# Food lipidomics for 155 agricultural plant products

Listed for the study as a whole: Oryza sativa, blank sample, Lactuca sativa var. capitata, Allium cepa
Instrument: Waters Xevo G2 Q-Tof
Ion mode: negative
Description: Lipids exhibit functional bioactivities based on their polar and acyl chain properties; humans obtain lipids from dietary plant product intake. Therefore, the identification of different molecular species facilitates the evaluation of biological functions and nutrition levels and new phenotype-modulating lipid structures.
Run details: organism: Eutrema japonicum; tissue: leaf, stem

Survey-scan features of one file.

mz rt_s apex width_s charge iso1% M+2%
624.094 21 4.4e2 3 - - -
247.000 22 4.0e2 4 - - -
176.024 22 1.9e2 3 - - -
286.042 22 4.2e2 1 - - -
357.067 22 6.0e2 4 - - -
231.930 22 1.9e2 2 - - -
160.842 22 6.1e2 3 - - -
252.997 22 3.9e2 2 - - -
162.840 23 4.7e2 2 - - -
176.017 23 3.4e2 3 - - -
146.046 23 3.1e2 4 - - -
148.052 23 2.6e2 8 - - -
187.940 23 2.4e2 3 - - -
266.049 23 5.5e2 5 - - -
197.809 23 4.6e2 2 - - -
119.026 23 2.0e2 3 - - -
222.021 23 5.3e2 1 - - -
261.894 23 3.9e2 2 - - -
184.952 23 3.1e2 2 - - -
189.856 23 3.0e2 2 - - -
327.219 23 2.0e2 2 - - -
121.041 23 1.6e2 4 - - -
187.860 23 4.4e2 3 - - -
182.954 24 4.2e2 3 - - -
146.037 24 1.6e2 2 - - -
229.877 24 2.3e2 2 - - -
160.957 24 1.5e2 1 - - -
134.987 24 5.9e2 4 - - -
132.866 24 5.5e2 2 - - -
271.928 24 1.8e2 2 - - -
134.866 24 6.8e2 2 - - -
162.980 24 6.7e2 3 - - -
336.860 24 4.2e2 1 - - -
207.984 24 1.6e2 2 - - -
180.899 25 5.1e2 1 - - -
224.909 25 2.1e2 2 - - -
136.909 25 5.1e2 2 - - -
145.931 25 2.6e2 2 - - -
182.959 25 1.7e2 2 - - -
168.889 25 4.2e2 2 - - -
189.861 26 5.3e2 3 - - -
170.885 26 2.3e2 2 - - -
252.996 26 2.5e2 2 - - -
137.012 26 1.6e2 3 - - -
141.866 26 2.8e2 2 - - -
168.884 27 3.8e2 2 - - -
102.948 27 2.4e2 1 - - -
202.995 27 3.1e2 2 - - -
263.888 27 2.8e2 4 - - -
187.860 27 4.4e2 4 - - -
322.716 27 3.0e2 2 - - -
143.866 27 2.6e2 3 - - -
180.837 27 7.1e2 4 - - -
263.050 27 4.2e2 3 - - -
256.949 27 2.3e2 2 - - -
125.875 27 2.1e2 2 - - -
164.838 27 1.8e2 3 - - -
182.838 28 6.5e2 2 - - -
100.932 28 2.2e2 2 - - -
178.975 28 4.2e2 2 - - -
255.819 28 3.1e2 1 - - -
195.811 28 2.9e2 3 - - -
320.715 28 2.8e2 2 - - -
162.839 28 4.3e2 4 - - -
142.883 28 2.1e2 3 - - -
187.053 28 3.6e2 3 - - -
144.881 28 1.7e2 2 - - -
203.997 29 2.3e2 2 - - -
106.041 29 1.7e2 3 - - -
127.869 29 1.4e2 2 - - -
100.934 29 4.3e2 1 - - -
202.987 29 2.3e2 2 - - -
109.041 29 4.4e2 2 - - -
257.819 30 3.1e2 3 - - -
125.873 30 2.6e2 2 - - -
320.720 30 2.5e2 2 - - -
223.838 30 2.0e2 3 - - -
210.949 31 4.5e2 3 - - -
158.975 31 2.2e2 2 - - -
127.871 31 1.5e2 1 - - -
100.931 32 4.6e2 3 - - -
187.050 32 6.7e2 1 - - -
195.809 32 3.9e2 2 - - -
303.937 32 3.4e2 4 - - -
222.840 32 4.7e2 2 - - -
197.811 32 4.3e2 2 - - -
142.880 32 2.0e2 2 - - -
207.847 32 1.6e2 1 - - -
447.098 32 4.1e2 4 - - -
187.863 32 3.2e2 2 - - -
261.894 32 3.1e2 2 - - -
178.979 32 2.5e2 3 - - -
199.804 32 2.4e2 3 - - -
109.041 33 4.0e2 2 - - -
162.842 33 2.2e2 2 - - -
134.867 33 2.1e2 1 - - -
263.051 33 1.9e2 1 - - -
322.712 33 3.1e2 4 - - -
144.881 33 2.7e2 3 - - -
263.891 33 2.1e2 3 - - -
102.946 33 1.6e2 2 - - -
221.840 34 6.8e2 3 - - -
121.040 34 3.5e2 1 - - -
176.016 34 2.9e2 5 - - -
109.045 34 2.1e2 3 - - -
141.867 34 2.0e2 2 - - -
199.807 34 2.9e2 3 - - -
305.940 34 2.1e2 2 - - -
270.013 34 1.8e2 1 - - -
109.038 35 3.5e2 2 - - -
107.027 35 1.8e2 2 - - -
130.042 35 2.1e2 2 - - -
123.054 35 1.5e2 3 - - -
210.951 35 3.2e2 3 - - -
322.715 35 2.7e2 4 - - -
239.063 35 1.9e2 3 - - -
320.716 36 3.8e2 4 - - -
447.096 36 2.4e2 3 - - -
119.021 36 3.4e2 2 - - -
164.836 36 1.6e2 2 - - -
255.821 37 3.2e2 6 - - -
303.938 37 2.2e2 3 - - -
206.976 37 2.2e2 2 - - -
144.925 37 1.6e2 1 - - -
178.976 38 2.8e2 3 - - -
197.806 38 5.5e2 6 - - -
158.972 38 1.8e2 2 - - -
324.717 38 2.4e2 4 - - -
259.814 38 1.9e2 1 - - -
141.868 38 1.6e2 5 - - -
119.022 39 4.2e2 1 - - -
206.969 39 3.3e2 4 - - -
261.888 39 2.7e2 2 - - -
142.882 39 2.4e2 4 - - -
322.714 39 2.1e2 2 - - -
243.900 40 1.8e2 2 - - -
253.001 40 1.8e2 2 - - -
106.040 40 1.6e2 1 - - -
185.018 40 3.2e2 2 - - -
257.819 40 3.6e2 5 - - -
210.951 41 5.4e2 3 - - -
199.803 41 2.6e2 3 - - -
144.880 41 3.4e2 5 - - -
303.937 41 1.9e2 3 - - -
220.850 41 1.6e2 3 - - -
195.812 41 5.3e2 6 - - -
178.976 41 3.8e2 1 - - -
206.972 42 3.1e2 1 - - -
187.859 42 2.2e2 3 - - -
214.884 42 2.1e2 2 - - -
305.935 42 1.9e2 3 - - -
255.825 42 2.4e2 6 - - -
297.869 43 3.2e2 2 - - -
134.037 43 1.7e2 3 - - -
168.888 43 1.5e2 2 - - -
293.175 43 5.9e2 3 - - -
158.975 44 2.2e2 2 - - -
252.994 44 2.0e2 3 - - -
320.712 44 3.4e2 2 - - -
134.866 44 2.0e2 4 - - -
259.815 44 1.9e2 2 - - -
190.033 44 6.7e2 6 - - -
210.950 44 2.9e2 5 - - -
263.888 44 2.1e2 3 - - -
160.022 45 4.3e2 4 - - -
206.973 45 2.8e2 2 - - -
322.718 45 3.7e2 2 - - -
160.841 45 3.0e2 2 - - -
318.723 45 3.9e2 2 - - -
146.966 46 1.7e2 3 - - -
101.933 46 2.3e2 3 - - -
144.883 46 1.5e2 3 - - -
100.934 47 5.4e2 3 - - -
160.842 47 3.8e2 2 - - -
199.805 47 4.2e2 1 - - -
107.026 47 2.7e2 3 - - -
178.977 47 2.7e2 2 - - -
223.845 47 2.6e2 2 - - -
257.815 48 3.1e2 3 - - -
142.878 48 2.2e2 3 - - -
174.951 48 2.5e2 2 - - -
125.875 48 2.2e2 3 - - -
142.883 48 1.5e2 3 - - -
100.930 49 2.4e2 2 - - -
341.053 49 2.0e2 2 - - -
109.042 49 4.9e2 4 - - -
178.978 49 2.6e2 1 - - -
206.975 50 2.6e2 1 - - -
307.189 50 2.6e2 2 - - -
146.938 50 1.5e2 3 - - -
243.900 50 2.6e2 2 - - -
162.981 50 1.5e2 1 - - -
195.810 51 5.2e2 4 - - -
303.941 51 2.4e2 2 - - -
187.863 51 6.7e2 3 - - -
162.838 51 2.8e2 1 - - -
107.022 51 2.4e2 3 - - -
197.806 51 5.2e2 8 - - -
257.820 51 2.8e2 2 - - -
206.971 51 2.7e2 1 - - -
320.718 52 3.7e2 5 - - -
322.711 52 2.8e2 2 - - -
263.893 52 2.0e2 1 - - -
136.047 52 1.4e2 2 - - -
210.953 52 2.4e2 5 - - -
322.719 53 2.3e2 2 - - -
210.948 53 5.5e2 3 - - -
223.837 53 2.3e2 2 - - -
141.866 53 2.2e2 3 - - -
206.972 54 1.9e2 3 - - -
261.891 54 2.5e2 2 - - -
134.865 54 1.9e2 3 - - -
123.055 54 1.7e2 2 - - -
125.875 54 5.0e2 1 - - -
199.807 54 2.9e2 4 - - -
158.973 54 2.1e2 1 - - -
148.051 54 1.4e2 3 - - -
197.808 56 5.0e2 3 - - -
297.865 56 1.7e2 2 - - -
141.869 56 1.6e2 4 - - -
144.881 56 4.5e2 3 - - -
160.840 56 3.0e2 3 - - -
261.895 56 2.4e2 3 - - -
197.806 56 4.8e2 6 - - -
243.900 56 1.8e2 2 - - -
299.207 56 1.8e2 1 - - -
125.872 57 3.4e2 3 - - -
158.978 57 1.8e2 4 - - -
265.146 57 3.1e2 2 - - -
132.870 57 2.0e2 3 - - -
178.976 57 1.7e2 2 - - -
187.861 57 3.3e2 4 - - -
142.882 58 2.0e2 4 - - -
121.040 58 1.7e2 3 - - -
144.919 58 2.8e2 1 - - -
180.837 58 4.1e2 2 - - -
322.712 58 3.0e2 2 - - -
184.952 58 1.6e2 1 - - -
341.052 59 3.1e2 2 - - -
199.803 59 1.9e2 4 - - -
162.838 59 1.9e2 2 - - -
168.887 59 2.2e2 1 - - -
261.894 60 2.8e2 1 - - -
257.820 60 3.2e2 6 - - -
303.940 60 2.3e2 6 - - -
531.279 61 3.9e2 4 - - -
303.932 61 4.9e2 2 - - -
134.862 62 1.5e2 3 - - -
199.807 62 3.6e2 2 - - -
341.918 62 2.3e2 1 - - -
134.037 63 2.7e2 4 - - -
144.922 63 1.8e2 3 - - -
158.971 63 1.7e2 2 - - -
297.867 63 1.7e2 2 - - -
210.950 63 5.2e2 2 - - -
320.715 63 2.8e2 6 - - -
168.892 63 2.3e2 3 - - -
197.809 64 6.0e2 2 - - -
252.996 64 2.5e2 1 - - -
263.891 64 3.4e2 3 - - -
223.839 64 3.2e2 2 - - -
142.884 64 3.2e2 2 - - -
255.819 64 2.8e2 1 - - -
170.880 64 1.5e2 2 - - -
411.053 65 3.3e2 3 - - -
135.054 65 1.6e2 2 - - -
177.901 65 1.6e2 2 - - -
100.932 65 6.9e2 7 - - -
320.711 65 4.6e2 2 - - -
119.025 66 3.3e2 2 - - -
160.844 66 3.0e2 3 - - -
297.865 66 2.1e2 3 - - -
339.916 66 2.0e2 2 - - -
130.041 66 1.7e2 3 - - -
324.716 66 2.5e2 2 - - -
107.025 66 2.8e2 1 - - -
252.993 67 1.8e2 3 - - -
257.824 67 4.3e2 4 - - -
125.870 67 2.2e2 2 - - -
144.878 67 3.9e2 3 - - -
109.041 67 4.2e2 2 - - -
137.008 67 2.1e2 2 - - -
106.045 68 2.2e2 3 - - -
195.811 68 4.9e2 2 - - -
134.041 68 2.6e2 1 - - -
187.863 68 2.5e2 2 - - -
243.901 69 2.0e2 3 - - -
320.719 69 3.2e2 2 - - -
107.023 69 1.9e2 1 - - -
182.838 70 2.4e2 1 - - -
220.846 70 1.7e2 3 - - -
320.717 70 4.3e2 3 - - -
324.715 71 2.4e2 4 - - -
199.804 71 1.9e2 3 - - -
162.840 71 3.8e2 4 - - -
158.974 71 3.0e2 2 - - -
303.939 72 1.8e2 3 - - -
106.043 72 1.6e2 3 - - -
179.836 73 1.7e2 2 - - -
116.928 73 1.5e2 2 - - -
322.714 73 4.6e2 3 - - -
178.976 73 3.1e2 2 - - -
184.951 73 1.5e2 2 - - -
197.811 73 4.9e2 3 - - -
257.822 73 3.5e2 2 - - -
299.867 73 2.4e2 3 - - -
125.873 74 2.2e2 2 - - -
144.923 74 1.4e2 3 - - -
721.375 74 7.0e2 2 1 39 -
675.366 75 4.5e2 2 - - -
109.043 75 3.1e2 5 - - -
187.859 75 1.5e2 4 - - -
311.166 75 2.6e2 2 - - -
303.937 75 2.1e2 2 - - -
220.851 75 1.8e2 2 - - -
322.718 75 5.6e2 2 - - -
263.887 75 3.2e2 2 - - -
162.840 75 2.6e2 4 - - -
305.939 75 3.3e2 2 - - -
291.196 75 2.8e2 1 - - -
210.949 75 2.5e2 5 - - -
144.881 76 2.2e2 2 - - -
189.858 76 2.2e2 3 - - -
445.231 76 1.6e2 3 - - -
257.818 77 3.6e2 3 - - -
303.938 78 3.8e2 2 - - -
445.237 78 3.4e2 1 - - -
106.044 78 2.4e2 2 - - -
199.805 78 2.1e2 5 - - -
197.805 78 6.0e2 3 - - -
195.811 78 5.4e2 3 - - -
144.882 79 3.7e2 4 - - -
721.365 79 6.4e2 6 - - -
148.053 79 1.4e2 2 - - -
168.890 79 3.5e2 2 - - -
738.348 79 3.3e2 2 - - -
299.869 79 1.8e2 2 - - -
100.934 80 5.6e2 6 - - -
675.355 80 5.3e2 3 - - -
322.712 80 5.1e2 1 - - -
158.978 80 4.5e2 1 - - -
341.050 80 2.1e2 3 - - -
142.882 80 1.6e2 4 - - -
109.039 80 3.7e2 2 - - -
257.822 80 4.4e2 2 - - -
297.867 80 1.8e2 2 - - -
324.718 80 1.7e2 1 - - -
261.887 81 3.6e2 2 - - -
144.924 81 2.9e2 2 - - -
222.845 81 2.1e2 4 - - -
320.713 81 3.6e2 3 - - -
562.321 81 3.3e2 2 - - -
445.232 81 3.0e2 4 - - -
137.006 81 2.0e2 2 - - -
182.838 81 1.8e2 3 - - -
255.824 82 5.2e2 7 - - -
299.866 82 2.3e2 2 - - -
299.197 83 2.0e2 3 - - -
158.975 84 3.9e2 3 - - -
210.942 84 3.2e2 1 - - -
261.894 84 3.1e2 4 - - -
162.839 84 2.6e2 2 - - -
134.036 84 1.9e2 2 - - -
563.315 84 1.5e2 3 - - -
257.824 84 3.4e2 3 - - -
160.838 84 1.7e2 2 - - -
106.041 84 1.9e2 3 - - -
176.840 84 7.1e2 2 - - -
223.838 84 2.8e2 3 - - -
146.032 84 2.0e2 1 - - -
195.808 85 4.1e2 3 - - -
562.326 85 3.9e2 2 - - -
125.875 85 1.6e2 2 - - -
322.722 85 3.0e2 2 - - -
134.863 85 1.5e2 2 - - -
160.843 85 2.8e2 3 - - -
168.985 85 1.6e2 2 - - -
157.929 85 1.6e2 1 - - -
195.812 85 4.7e2 5 - - -
142.882 85 2.2e2 4 - - -
299.202 86 3.9e2 1 - - -
474.259 86 5.9e2 1 - - -
199.806 87 4.0e2 7 - - -
158.973 87 3.1e2 3 - - -
101.935 87 1.4e2 1 - - -
197.806 87 4.8e2 3 - - -
255.825 87 3.4e2 4 - - -
303.938 87 3.2e2 1 - - -
119.026 87 1.9e2 2 - - -
562.311 87 3.0e2 2 - - -
687.228 87 1.8e2 3 - - -
222.839 87 1.6e2 2 - - -
187.858 88 5.2e2 2 - - -
109.040 88 5.3e2 3 - - -
125.870 88 2.6e2 1 - - -
341.045 89 1.8e2 2 - - -
322.718 89 3.9e2 5 - - -
199.802 89 2.2e2 1 - - -
164.836 89 1.6e2 1 - - -
210.948 90 2.6e2 2 - - -
